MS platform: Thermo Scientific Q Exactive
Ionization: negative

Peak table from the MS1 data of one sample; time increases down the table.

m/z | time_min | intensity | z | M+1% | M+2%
369.228 | 2.91 | 1.3e5 | - | - | -
315.181 | 2.91 | 1.2e5 | - | - | -
293.151 | 2.91 | 1.2e5 | - | - | -
231.077 | 2.91 | 7.5e5 | 1 | 15 | -
351.102 | 2.91 | 4.7e5 | 1 | 21 | -
568.268 | 2.91 | 4.6e5 | 1 | 31 | -
229.156 | 2.91 | 4.1e5 | - | - | -
158.082 | 2.91 | 3.4e5 | - | - | -
560.330 | 2.91 | 3.2e5 | - | - | -
241.073 | 2.91 | 3.1e5 | - | - | -
146.028 | 2.91 | 1.9e5 | - | - | -
125.946 | 2.91 | 1.9e5 | - | - | -
190.051 | 2.91 | 1.7e5 | - | - | -
620.333 | 2.91 | 1.3e5 | - | - | -
454.112 | 2.91 | 1.2e5 | - | - | -
480.310 | 2.92 | 6.0e5 | 1 | 28 | -
224.068 | 2.92 | 5.6e5 | - | - | -
478.295 | 2.92 | 2.9e5 | 1 | 32 | -
258.055 | 2.92 | 2.3e5 | - | - | -
526.293 | 2.92 | 2.1e5 | 1 | 34 | 70
356.983 | 2.92 | 2.1e5 | - | - | -
443.164 | 2.92 | 1.9e5 | - | - | -
377.218 | 2.92 | 1.9e5 | - | - | -
257.176 | 2.92 | 1.7e5 | - | - | -
506.325 | 2.92 | 1.5e5 | - | - | -
532.277 | 2.92 | 1.5e5 | - | - | -
411.158 | 2.92 | 1.4e5 | - | - | -
597.305 | 2.92 | 1.3e5 | - | - | -
241.030 | 2.92 | 1.2e5 | - | - | -
267.054 | 2.92 | 1.2e5 | - | - | -
140.976 | 2.92 | 9.5e5 | - | - | -
452.278 | 2.92 | 8.8e5 | 1 | 24 | -
159.056 | 2.92 | 6.3e5 | 1 | 13 | -
685.201 | 2.92 | 6.2e5 | - | - | -
87.973 | 2.92 | 5.5e5 | - | - | -
661.276 | 2.92 | 5.5e5 | - | - | -
476.278 | 2.92 | 3.5e5 | 1 | 26 | -
131.035 | 2.92 | 3.3e5 | - | - | -
303.146 | 2.92 | 2.5e5 | - | - | -
628.361 | 2.92 | 2.4e5 | - | - | -
